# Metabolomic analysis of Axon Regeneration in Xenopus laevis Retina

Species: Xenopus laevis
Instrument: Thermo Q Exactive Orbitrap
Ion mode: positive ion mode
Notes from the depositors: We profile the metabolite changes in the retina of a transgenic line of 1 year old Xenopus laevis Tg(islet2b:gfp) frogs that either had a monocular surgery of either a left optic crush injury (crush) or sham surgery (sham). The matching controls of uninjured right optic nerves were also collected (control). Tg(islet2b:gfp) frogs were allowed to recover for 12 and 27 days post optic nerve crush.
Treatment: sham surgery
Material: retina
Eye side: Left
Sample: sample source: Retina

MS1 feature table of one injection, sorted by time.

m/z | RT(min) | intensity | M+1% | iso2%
118.0862 | 14.01 | 2.8e5 | - | -
326.3770 | 14.01 | 2.8e5 | - | -
509.2859 | 14.01 | 2.8e5 | - | -
233.2005 | 14.01 | 2.8e5 | - | -
116.1433 | 14.01 | 2.7e5 | - | -
272.2939 | 14.01 | 2.7e5 | - | -
729.4163 | 14.01 | 2.7e5 | - | -
432.2790 | 14.01 | 2.7e5 | - | -
132.0029 | 14.01 | 2.7e5 | - | -
144.1379 | 14.01 | 2.7e5 | - | -
150.1273 | 14.01 | 2.7e5 | - | -
453.2080 | 14.01 | 2.6e5 | - | -
268.2109 | 14.01 | 2.6e5 | - | -
97.0762 | 14.01 | 2.5e5 | - | -
321.1299 | 14.01 | 2.5e5 | - | -
212.1486 | 14.01 | 2.5e5 | - | -
242.2470 | 14.01 | 2.5e5 | - | -
708.4871 | 14.01 | 2.4e5 | - | -
320.2937 | 14.01 | 2.4e5 | - | -
186.1847 | 14.01 | 2.4e5 | - | -
242.2834 | 14.01 | 2.4e5 | - | -
342.1006 | 14.01 | 2.3e5 | - | -
472.3616 | 14.01 | 2.2e5 | - | -
368.3510 | 14.01 | 2.2e5 | - | -
108.0808 | 14.01 | 2.2e5 | - | -
389.1764 | 14.01 | 2.2e5 | - | -
294.2782 | 14.01 | 2.1e5 | - | -
437.2344 | 14.01 | 2.1e5 | - | -
374.3404 | 14.01 | 2.1e5 | - | -
495.0887 | 14.01 | 2.0e5 | - | -
368.4238 | 14.01 | 2.0e5 | - | -
481.2602 | 14.01 | 1.9e5 | - | -
94.0654 | 14.01 | 1.9e5 | - | -
129.1384 | 14.01 | 1.9e5 | - | -
120.0807 | 14.01 | 1.9e5 | - | -
228.2314 | 14.01 | 1.8e5 | - | -
277.1040 | 14.01 | 1.8e5 | - | -
270.3145 | 14.01 | 1.8e5 | - | -
278.2317 | 14.01 | 1.8e5 | - | -
214.2158 | 14.01 | 1.8e5 | - | -
242.9247 | 14.01 | 1.8e5 | - | -
200.2003 | 14.01 | 1.8e5 | - | -
340.3197 | 14.01 | 1.7e5 | - | -
195.1221 | 14.01 | 1.7e5 | - | -
188.1639 | 14.01 | 1.7e5 | - | -
141.1018 | 14.01 | 1.7e5 | - | -
155.1538 | 14.01 | 1.7e5 | - | -
174.1484 | 14.01 | 1.7e5 | - | -
136.1117 | 14.01 | 1.6e5 | - | -
196.1438 | 14.01 | 1.6e5 | - | -
329.1922 | 14.01 | 1.6e5 | - | -
752.5133 | 14.01 | 1.6e5 | - | -
294.9380 | 14.01 | 1.6e5 | - | -
121.0161 | 14.01 | 1.6e5 | - | -
233.0779 | 14.01 | 1.6e5 | - | -
543.2469 | 14.01 | 1.6e5 | - | -
476.3048 | 14.01 | 1.6e5 | - | -
310.2728 | 14.01 | 1.5e5 | - | -
183.1618 | 14.01 | 1.5e5 | - | -
362.9249 | 14.01 | 1.5e5 | - | -
285.3270 | 14.01 | 1.5e5 | - | -
516.3878 | 14.01 | 1.5e5 | - | -
444.3302 | 14.01 | 1.5e5 | - | -
328.3198 | 14.01 | 1.5e5 | - | -
158.9636 | 14.01 | 1.4e5 | - | -
101.1075 | 14.01 | 1.4e5 | - | -
106.0652 | 14.01 | 1.4e5 | - | -
117.1022 | 14.01 | 1.4e5 | - | -
631.2987 | 14.01 | 1.3e5 | - | -
169.1694 | 14.01 | 1.3e5 | - | -
465.2598 | 14.01 | 1.3e5 | - | -
227.1246 | 14.01 | 1.3e5 | - | -
106.0864 | 14.01 | 1.3e5 | - | -
428.3355 | 14.01 | 1.2e5 | - | -
587.2726 | 14.01 | 1.2e5 | - | -
130.1224 | 14.01 | 1.2e5 | - | -
156.0416 | 14.01 | 1.2e5 | - | -
773.4427 | 14.01 | 1.2e5 | - | -
176.1429 | 14.01 | 1.2e5 | - | -
202.1795 | 14.01 | 1.2e5 | - | -
226.0113 | 14.02 | 1.9e5 | - | -
328.2318 | 14.02 | 1.4e5 | - | -
193.1808 | 14.02 | 1.2e5 | - | -
102.0915 | 14.13 | 4.4e5 | - | -
263.0882 | 14.25 | 1.6e6 | 21 | -
324.1502 | 14.25 | 1.5e6 | 21 | -
102.0915 | 14.25 | 1.4e6 | - | -
217.1042 | 14.25 | 1.3e6 | 8 | -
353.1443 | 14.25 | 1.3e6 | 28 | -
125.1072 | 14.25 | 1.2e6 | 7 | -
111.0918 | 14.25 | 1.1e6 | 5 | -
118.1226 | 14.25 | 9.5e5 | - | -
203.1750 | 14.25 | 9.4e5 | 11 | -
296.2940 | 14.25 | 8.9e5 | 22 | -
313.1976 | 14.25 | 8.8e5 | 14 | -
360.3614 | 14.25 | 8.5e5 | 28 | -
105.1105 | 14.25 | 8.3e5 | 5 | -
277.1133 | 14.25 | 7.5e5 | 18 | -
139.1227 | 14.25 | 6.5e5 | - | -
155.1441 | 14.25 | 6.4e5 | - | -
